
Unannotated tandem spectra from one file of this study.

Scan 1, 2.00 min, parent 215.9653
94.0287 <1>, 112.0392 <13>, 142.9959 <1>, 155.9441 <2>, 173.9547 <40>, 183.9391 <6>, 201.9495 <100>, 215.9652 <37>

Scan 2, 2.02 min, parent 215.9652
94.0287 <1>, 112.0392 <12>, 155.9441 <2>, 173.9547 <40>, 183.9391 <8>, 201.9495 <100>, 215.9653 <38>

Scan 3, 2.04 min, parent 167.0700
84.9597 <100>, 102.9701 <9>, 125.0597 <6>, 125.9862 <7>, 143.9963 <4>, 167.0701 <38>

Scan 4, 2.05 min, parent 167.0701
84.9597 <100>, 102.9703 <10>, 110.0365 <2>, 120.9806 <1>

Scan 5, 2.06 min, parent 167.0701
84.9597 <100>, 102.9702 <11>, 125.0594 <3>, 125.9865 <2>, 167.0702 <8>

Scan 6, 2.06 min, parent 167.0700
84.9597 <100>, 102.9703 <11>, 125.0598 <5>, 125.9864 <9>, 143.9966 <5>, 167.0702 <35>

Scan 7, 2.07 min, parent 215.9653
112.0392 <13>, 142.9958 <1>, 155.9440 <2>, 173.9547 <41>, 183.9390 <5>, 201.9495 <100>, 215.9652 <37>

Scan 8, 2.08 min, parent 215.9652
76.0181 <3>, 94.0287 <3>, 112.0392 <36>, 155.9441 <25>, 173.9183 <1>, 173.9547 <100>, 201.9495 <13>

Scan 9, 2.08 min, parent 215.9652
94.0288 <2>, 112.0392 <35>, 155.9441 <4>, 173.9547 <100>, 183.9391 <3>, 201.9496 <86>, 215.9653 <13>

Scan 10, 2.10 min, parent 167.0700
84.9597 <100>, 102.9702 <11>, 120.9806 <1>, 125.0595 <4>, 125.9862 <10>, 143.9965 <5>, 167.0700 <27>

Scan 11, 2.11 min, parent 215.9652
76.0182 <3>, 94.0287 <2>, 95.0491 <1>, 105.0447 <1>, 112.0392 <35>, 155.9441 <22>, 173.9547 <100>, 201.9496 <13>

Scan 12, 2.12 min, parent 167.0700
84.9597 <100>, 102.9702 <10>, 125.0594 <4>, 125.9861 <9>, 143.9966 <5>, 167.0701 <27>

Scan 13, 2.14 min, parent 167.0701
84.9597 <100>, 102.9702 <9>, 125.0599 <3>, 125.9864 <8>, 143.9970 <6>, 167.0700 <25>

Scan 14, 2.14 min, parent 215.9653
95.0491 <2>, 105.0447 <1>, 112.0392 <24>, 142.9958 <4>, 155.9443 <2>, 173.9547 <74>, 183.9393 <3>, 201.9043 <1>, 201.9496 <100>, 215.9653 <21>

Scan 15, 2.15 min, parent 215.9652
112.0392 <8>, 142.9958 <4>, 155.9442 <1>, 160.0220 <2>, 173.9547 <24>, 183.9391 <3>, 201.9496 <100>, 215.9653 <49>

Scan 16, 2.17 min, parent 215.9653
53.0389 <2>, 95.0491 <3>, 105.0447 <3>, 112.0392 <27>, 142.9957 <6>, 155.9440 <2>, 173.9547 <74>, 183.9392 <3>, 201.9496 <100>, 215.9653 <21>

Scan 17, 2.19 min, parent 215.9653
53.0388 <3>, 94.0286 <2>, 95.0492 <5>, 105.0447 <4>, 112.0392 <33>, 142.9958 <1>, 155.9442 <11>, 173.9548 <100>, 201.9496 <23>, 215.9655 <1>

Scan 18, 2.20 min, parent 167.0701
84.9597 <100>, 102.9702 <10>, 125.9865 <2>, 167.0698 <5>

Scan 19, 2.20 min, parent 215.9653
95.0493 <1>, 105.0446 <1>, 112.0392 <7>, 142.9958 <10>, 155.9441 <1>, 160.0220 <5>, 173.9547 <24>, 183.9392 <3>, 201.9496 <100>, 215.9653 <49>

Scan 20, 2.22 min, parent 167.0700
84.9597 <100>, 102.9703 <10>

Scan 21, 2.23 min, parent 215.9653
53.0388 <3>, 95.0492 <6>, 105.0446 <4>, 112.0393 <24>, 142.9958 <12>, 160.0222 <3>, 173.9548 <73>, 183.9391 <3>, 201.9497 <100>, 215.9654 <22>

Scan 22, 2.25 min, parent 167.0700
84.9597 <100>, 102.9701 <10>, 125.0598 <2>, 125.9861 <9>, 143.9967 <5>, 167.0701 <17>

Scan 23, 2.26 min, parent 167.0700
84.9597 <100>, 102.9702 <10>, 125.0598 <2>, 125.9862 <2>, 167.0702 <5>

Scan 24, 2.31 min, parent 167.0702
84.9597 <100>, 102.9702 <10>, 125.0598 <3>, 125.9861 <10>, 143.9967 <5>, 167.0701 <14>

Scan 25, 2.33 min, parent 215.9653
53.0389 <12>, 77.0386 <5>, 94.0284 <1>, 95.0491 <21>, 105.0447 <15>, 112.0392 <34>, 142.9955 <5>, 155.9442 <11>, 173.9548 <100>, 201.9496 <23>

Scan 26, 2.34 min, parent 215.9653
53.0388 <10>, 77.0386 <4>, 95.0491 <15>, 105.0447 <12>, 112.0393 <21>, 142.9958 <32>, 160.0223 <7>, 173.9548 <70>, 201.9496 <100>, 215.9655 <20>

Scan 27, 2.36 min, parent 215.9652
53.0389 <13>, 77.0387 <4>, 95.0491 <20>, 105.0447 <15>, 112.0393 <32>, 142.9959 <5>, 155.9441 <10>, 173.9547 <100>, 201.9496 <23>

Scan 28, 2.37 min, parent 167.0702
84.9597 <100>, 102.9701 <10>, 125.0596 <2>, 125.9861 <3>, 167.0695 <4>

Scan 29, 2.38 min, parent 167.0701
84.9597 <100>, 102.9702 <9>, 125.0597 <2>, 125.9862 <9>, 143.9968 <4>, 167.0701 <15>

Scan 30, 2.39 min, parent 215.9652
53.0388 <5>, 57.0701 <4>, 95.0493 <9>, 105.0449 <5>, 112.0392 <7>, 142.9959 <48>, 160.0222 <28>, 173.9549 <23>, 201.9496 <100>, 215.9653 <51>
